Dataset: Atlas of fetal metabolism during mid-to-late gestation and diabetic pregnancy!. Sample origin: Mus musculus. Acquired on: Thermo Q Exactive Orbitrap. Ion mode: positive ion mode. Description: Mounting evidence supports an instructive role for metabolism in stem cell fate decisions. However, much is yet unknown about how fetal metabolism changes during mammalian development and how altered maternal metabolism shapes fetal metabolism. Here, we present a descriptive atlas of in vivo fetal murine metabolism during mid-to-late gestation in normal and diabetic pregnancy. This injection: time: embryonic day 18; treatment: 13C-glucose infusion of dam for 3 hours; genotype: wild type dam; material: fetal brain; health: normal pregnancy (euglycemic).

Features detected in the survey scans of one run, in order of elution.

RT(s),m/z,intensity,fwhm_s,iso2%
1102,464.8804,8.3e4,31,-
1102,442.8985,3.9e4,34,-
1102,486.8362,2.6e4,31,-
1102,72.0812,2.5e4,274,-
1102,358.8909,1.8e4,24,-
1102,168.9213,1.7e4,24,-
1102,168.9377,1.4e4,21,-
1102,717.3275,1.4e4,21,-
1102,791.7894,9.9e3,17,-
1102,622.3550,6.2e3,14,-
1102,536.1623,6.1e3,28,-
1106,208.9376,4.3e4,35,-
1106,128.9685,3.2e4,24,-
1106,128.9479,2.1e4,24,-
1106,147.9974,1.9e4,28,-
1106,257.0981,1.5e4,38,-
1106,128.9571,1.5e4,28,-
1106,808.7945,1.5e4,14,-
1106,143.9841,1.2e4,35,-
1106,165.0114,1.1e4,35,-
1106,861.7763,1.0e4,21,-
1106,88.0580,5.2e3,69,-
1109,766.8040,1.8e4,14,-
1109,850.7862,1.7e4,14,-
1109,724.8124,1.7e4,14,-
1109,682.8216,1.6e4,14,-
1109,640.8302,1.5e4,14,-
1109,693.8124,1.4e4,21,-
1112,542.8541,4.7e4,14,-
1112,356.8537,4.6e4,14,-
1112,648.8179,3.5e4,14,-
1112,396.8461,3.2e4,14,-
1112,418.8541,3.0e4,14,-
1112,564.8359,2.9e4,14,-
1112,502.8358,2.5e4,14,-
1112,480.8541,2.1e4,14,-
1112,440.8361,1.8e4,14,-
1112,228.0056,1.0e4,38,-
1116,312.8902,1.1e5,17,-
1116,334.8720,8.9e4,17,-
1116,290.8825,8.3e4,17,-
1116,396.8721,5.1e4,17,-
1116,228.9087,4.2e4,17,-
1116,290.9085,3.6e4,21,-
1116,186.9172,3.2e4,21,-
1116,374.8901,2.6e4,14,-
1116,268.9007,2.0e4,17,-
1116,224.9112,1.9e4,14,-
1116,84.9114,1.7e4,24,-
1116,86.9088,7.1e3,17,-
1119,266.8641,1.6e5,17,-
1119,328.8641,7.5e4,17,-
1119,350.8459,5.8e4,14,-
1119,306.8565,5.7e4,14,-
1119,412.8460,3.6e4,14,-
1119,574.8020,3.5e4,14,-
1119,268.8623,2.1e4,14,-
1119,272.0315,2.0e4,45,-
1119,212.1024,1.7e4,21,-
1119,222.9161,1.2e4,14,-
1119,202.9168,1.0e4,14,-
1123,202.8911,5.9e4,27,-
1123,306.8825,4.7e4,27,-
1123,322.8304,4.5e4,17,-
1123,366.8199,4.4e4,14,-
1123,590.7760,3.8e4,17,-
1123,428.8200,3.4e4,17,-
1123,528.7759,2.0e4,17,-
1123,160.8771,1.7e4,14,-
1123,144.9453,1.4e4,21,-
1123,466.7762,1.2e4,17,-
1123,592.7736,1.2e4,17,-
1123,136.9456,1.1e4,38,-
1123,246.8807,7.1e3,17,-
1126,244.8824,5.0e4,27,-
1126,80.9540,4.7e4,38,-
1126,628.7320,3.1e4,14,-
1126,406.8384,2.2e4,27,-
1126,384.7917,1.9e4,27,-
1130,122.9452,1.4e5,38,-
1130,344.8381,8.7e4,31,-
1130,606.7499,5.6e4,31,-
1130,444.7940,5.1e4,31,-
1130,382.7938,5.1e4,31,-
1130,644.7058,4.0e4,34,-
1130,284.8362,3.7e4,27,-
1130,160.9224,2.9e4,31,-
1130,94.9394,2.9e4,27,-
1130,544.7502,2.4e4,27,-
1130,506.7942,2.4e4,31,-
1130,164.8969,2.1e4,31,-
1130,646.7036,2.1e4,31,-
1130,346.8361,1.8e4,31,-
1130,608.7481,1.8e4,34,-
1130,806.6616,1.6e4,31,-
1130,828.6422,1.5e4,24,-
1130,482.7498,1.4e4,27,-
1130,176.8908,1.1e4,14,-
1130,582.7049,1.1e4,42,-
1130,652.6915,9.8e3,31,-
1130,766.6408,9.3e3,24,-
1133,232.0392,5.5e4,76,-
1133,338.8043,3.2e4,31,-
1133,744.6609,2.7e4,38,51
1133,762.6337,2.6e4,52,-
1133,421.1711,2.5e4,76,-
1133,212.1043,2.4e4,59,-
1133,98.9259,2.1e4,28,-
1133,844.6171,2.1e4,34,-
1133,706.7049,2.0e4,31,-
1133,94.9539,1.8e4,28,-
1133,944.5736,1.7e4,31,-
1133,94.9324,1.7e4,24,-
1133,446.7918,1.4e4,24,-
1133,782.6150,1.3e4,38,-
1133,684.6908,1.2e4,28,-
1133,124.9433,1.2e4,27,-
1133,176.8430,1.1e4,17,-
1133,691.6792,1.1e4,45,-
1133,761.6340,1.1e4,31,-
1133,682.6604,1.1e4,38,-
1133,611.6998,1.1e4,48,-
1133,626.7226,1.1e4,31,-
1133,340.8023,1.1e4,17,-
1133,741.6564,1.1e4,45,-
1133,733.6685,1.1e4,21,-
1133,703.6689,1.0e4,38,-
1133,683.6917,1.0e4,38,-
1133,220.8630,9.7e3,20,-
1133,250.0607,9.5e3,21,-
1133,653.6916,9.3e3,52,-
1133,546.7474,8.8e3,31,-
1133,633.7142,8.7e3,38,-
1133,139.9774,8.7e3,87,-
1133,734.6694,8.3e3,35,-
1133,664.6771,7.5e3,45,-
1133,150.0260,6.8e3,48,-
1133,254.0436,6.3e3,28,-
1137,438.7860,1.3e5,24,-
1137,218.8649,1.3e5,27,-
1137,288.0053,1.2e5,59,17
1137,243.9794,1.1e5,42,-
1137,180.8707,1.1e5,24,-
1137,460.7678,9.8e4,34,-
1137,300.8100,9.5e4,27,-
1137,234.8388,9.5e4,24,-
1137,622.7237,9.0e4,42,-
1137,378.7838,8.5e4,28,-
1137,422.8121,7.9e4,27,-
1137,522.7682,7.5e4,24,-
1137,277.0934,7.4e4,83,13
1137,262.8544,7.2e4,24,-
1137,198.9219,7.1e4,65,-
1137,79.9900,6.8e4,27,-
1137,398.7679,6.7e4,34,-
1137,362.8098,5.5e4,27,-
1137,440.7840,4.9e4,28,-
1137,354.7780,4.8e4,28,-
1137,560.7237,4.3e4,45,37
1137,624.7220,3.7e4,52,-
1137,172.9187,3.7e4,79,-
1137,324.8541,3.4e4,27,-
1137,462.7656,3.4e4,34,-
1137,160.8791,3.1e4,20,-
1137,400.7659,2.8e4,27,-
1137,370.7521,2.8e4,34,-
1137,160.8937,2.5e4,27,-
1137,524.7660,2.4e4,28,-
1137,222.9008,1.7e4,27,-
1137,280.8264,1.7e4,24,-
1137,356.7760,1.6e4,24,-
1137,245.9777,1.5e4,42,-
1137,273.0722,1.5e4,48,-
1137,498.7239,1.4e4,52,-
1137,198.8976,1.4e4,28,-
1137,380.7821,1.3e4,17,-
1137,882.5705,1.3e4,35,-
1137,824.6351,1.3e4,41,-
1137,698.6339,1.3e4,55,-
1137,178.8471,1.3e4,17,-
1137,598.6792,1.2e4,62,-
1137,946.5698,1.2e4,21,-
1137,351.0975,1.1e4,31,-
1137,610.7012,1.1e4,52,-
1137,302.8082,1.0e4,24,-
1137,342.8263,9.6e3,14,-
1137,962.5448,9.5e3,38,-
1137,112.9310,9.2e3,83,-
1137,922.5911,7.7e3,24,-
1137,78.9484,6.1e3,21,-
1140,476.7418,9.7e4,31,-
1140,316.7838,8.2e4,28,-
1140,638.6974,7.2e4,59,-
1140,538.7419,6.5e4,34,-
1140,176.8496,5.9e4,31,-
1140,660.6793,5.9e4,48,53
1140,176.8665,5.0e4,21,-
1140,414.7420,4.6e4,34,-
1140,240.8726,4.1e4,24,-
1140,176.8991,4.1e4,34,-
1140,478.7399,4.0e4,34,-
1140,94.9196,3.8e4,17,-
1140,640.6957,3.8e4,55,42
1140,176.8683,3.7e4,24,-
1140,540.7401,3.3e4,28,-
1140,738.6527,3.0e4,52,-
1140,722.6787,2.8e4,48,-
1140,576.6972,2.7e4,55,-
1140,424.8098,2.1e4,27,-
1140,822.6360,2.0e4,55,-
1140,416.7397,2.0e4,28,-
1140,742.6553,1.7e4,38,-
1140,838.6096,1.7e4,48,-
1140,710.6569,1.6e4,31,-
1140,578.6951,1.4e4,55,-
1140,960.5473,1.3e4,28,-
1140,700.6651,1.3e4,28,-
1140,176.8851,1.2e4,35,-
1140,692.6786,1.2e4,41,-
1140,250.0079,1.2e4,52,-
1140,420.7501,1.2e4,69,-
1140,318.7818,1.2e4,17,-
1140,853.6032,1.1e4,28,-
1140,846.6140,1.1e4,41,-
1140,372.7503,1.1e4,28,-
1140,178.8645,1.1e4,21,-
1140,350.0053,1.1e4,65,-
1140,260.8975,1.1e4,31,-
1140,800.5868,9.6e3,52,-
1140,236.8369,9.3e3,17,-
1140,619.6874,9.3e3,48,-
1140,719.6430,9.1e3,31,-
1140,753.6459,8.8e3,38,-
1140,94.9343,8.6e3,21,-
1140,200.9202,8.5e3,55,-
1140,480.7385,7.8e3,17,-
1140,808.6586,7.8e3,24,-
1140,700.6315,7.4e3,21,-
1143,137.9797,4.2e4,97,-
1143,760.6349,3.8e4,55,-
1143,676.6530,3.5e4,55,-
1143,153.9571,2.2e4,97,-
1143,94.9051,2.2e4,28,-
1143,860.5917,1.9e4,52,73
1143,776.6085,1.7e4,52,-
1143,724.6781,1.6e4,45,-
1143,176.9380,1.6e4,21,-
1143,157.9789,1.5e4,83,-
1143,778.6075,1.3e4,52,-
1143,750.6422,1.2e4,21,-
1143,876.5647,1.2e4,52,-
1143,650.6877,1.2e4,48,-
1143,842.6107,1.2e4,32,-
1143,436.7232,1.1e4,35,-
1143,669.6651,1.1e4,48,-
1143,591.7229,1.0e4,48,-
1143,810.6123,1.0e4,24,-
1143,780.6085,9.8e3,48,-
1143,878.5636,9.6e3,48,-
1143,180.9851,9.4e3,24,-
1143,791.6342,9.0e3,17,-
1143,569.7094,8.5e3,48,-
1143,764.6330,8.4e3,41,-
1147,212.0612,3.1e4,27,-
1147,678.6514,2.1e4,55,46
1147,740.6516,1.7e4,52,-
1147,798.5898,1.3e4,55,-
1147,840.6082,1.1e4,45,-
1147,792.6336,1.1e4,31,-
1147,253.0506,9.6e3,72,-
1147,568.7098,9.4e3,45,-
1147,702.6684,9.4e3,38,-
1147,898.5459,9.0e3,48,-
1147,699.6657,8.7e3,45,-
1147,649.6873,8.5e3,48,-
1147,668.6653,7.3e3,41,-
1150,176.8469,2.0e4,38,-
1150,618.6877,9.6e3,45,-
1154,250.0363,1.1e4,72,-
1154,250.0932,1.0e4,72,-
1157,250.0389,1.0e4,38,-
1161,118.0999,6.3e3,212,-
1165,212.0131,2.2e4,41,-
1165,147.1679,6.8e3,167,-
1165,156.9800,5.3e3,17,-
1168,239.1478,6.0e3,77,-
1171,113.0595,5.8e3,20,-
1175,200.1717,4.8e3,91,-
1178,418.7540,1.3e4,38,-
1178,454.7221,1.2e4,38,-
1178,536.6663,1.1e4,27,-
1178,351.1296,1.0e4,94,-
1178,387.9611,9.3e3,48,-
1178,128.0702,7.1e3,216,-
1178,500.6993,6.2e3,20,-
1178,538.6637,6.1e3,24,-
1178,280.8427,5.7e3,21,-
1178,208.1898,5.4e3,31,-
1178,101.0709,5.4e3,109,-
1178,198.0061,5.3e3,28,-
1181,336.8088,2.2e4,41,-
1181,290.8306,2.0e4,38,-
1181,372.7761,1.6e4,38,-
1181,256.8615,6.8e3,24,-
1181,250.8063,6.2e3,27,-
1181,456.7189,6.1e3,27,-
1181,522.6909,4.7e3,17,-
1185,254.8638,2.7e4,72,-
1185,234.8641,2.7e4,38,-
1185,320.8351,1.4e4,45,-
1185,374.7737,9.3e3,27,-
1185,292.8288,8.8e3,31,-
1185,159.1010,5.6e3,212,-
1188,216.9083,1.5e4,79,-
1188,236.8623,1.5e4,34,-
1188,438.7479,1.4e4,38,-
1188,332.7871,1.4e4,42,-
1188,332.8401,1.3e4,31,-
1188,212.8510,1.2e4,42,-
1188,520.6917,1.0e4,34,-
1188,402.7803,7.6e3,38,-
1188,440.7449,6.3e3,31,-
1188,252.8399,6.2e3,24,-
1188,235.9020,5.7e3,38,-
1188,113.0708,5.3e3,49,-
1192,152.9195,3.2e4,83,-
1192,194.8761,2.9e4,79,-
1192,250.8421,2.8e4,42,-
1192,274.8569,2.1e4,35,-
1192,356.8019,1.8e4,42,-
1192,316.8137,1.5e4,35,-
1192,174.8952,1.3e4,41,-
1192,250.8956,1.2e4,31,-
1192,422.7736,1.0e4,21,-
1192,410.8175,8.8e3,21,-
1192,154.9172,8.8e3,79,-
1192,276.8549,7.9e3,17,-
1192,358.7998,7.3e3,21,-
1192,212.9109,6.8e3,28,-
1192,294.8846,6.2e3,24,-
1192,211.1685,4.6e3,42,-
1195,218.8906,3.9e4,28,-
1195,238.8900,2.4e4,31,-
1195,196.8774,1.3e4,25,-
1195,212.0754,1.3e4,56,-
1195,366.8200,9.1e3,21,-
1195,200.9344,8.5e3,35,-
1195,428.8201,8.4e3,18,-
1195,282.8793,6.7e3,14,-
1195,371.9873,6.6e3,21,-
1195,372.8617,6.5e3,18,-
1195,205.1175,4.7e3,42,-
1199,266.8643,2.7e4,28,-
1199,156.9448,2.7e4,35,-
1199,234.8688,2.4e4,25,-
1199,258.8830,2.1e4,25,-
1199,394.8439,1.4e4,21,-
1199,220.8887,1.3e4,25,-
1199,300.8398,1.3e4,25,-
1199,211.9563,1.2e4,46,-
1199,328.8641,1.2e4,25,-
1199,306.8825,1.1e4,32,-
1199,235.9557,1.1e4,39,-
1199,316.8664,9.2e3,18,-
1199,244.8822,8.7e3,21,-
1199,182.9482,5.8e3,18,-
1199,187.1317,5.3e3,59,-
1199,461.1363,5.1e3,18,-
1202,209.0680,7.7e4,77,7
1202,142.0259,3.0e4,56,-
1202,272.0315,2.2e4,32,-
1202,212.9400,8.2e3,42,-
1202,244.9241,7.2e3,21,-
1202,215.9687,5.7e3,14,-
1202,260.8810,5.7e3,14,-
1206,184.9192,5.2e4,39,-
1206,136.9457,2.8e4,39,-
1206,178.9022,2.2e4,42,-
1206,242.9091,1.7e4,39,-
1206,146.9249,1.6e4,35,-
1206,312.8985,1.6e4,32,-
1206,289.9325,1.5e4,42,-
1206,158.9214,1.5e4,39,-
1206,222.9161,1.4e4,28,-
1206,378.8709,1.3e4,71,-
1206,234.9216,1.2e4,35,-
1206,219.9285,1.1e4,39,-
1206,356.8880,1.0e4,43,-
1206,290.9164,9.7e3,39,-
1206,204.9147,9.5e3,35,-
1206,228.0057,9.1e3,39,-
1206,278.9110,6.7e3,35,-
1206,266.9058,6.3e3,18,-
1206,218.0413,6.1e3,32,-
1206,356.0132,5.8e3,14,-
1206,196.9371,5.8e3,21,-
1206,214.9344,5.3e3,18,-
1206,300.8927,5.0e3,18,-
1206,313.9322,4.7e3,18,-
1210,202.9171,3.8e4,36,-
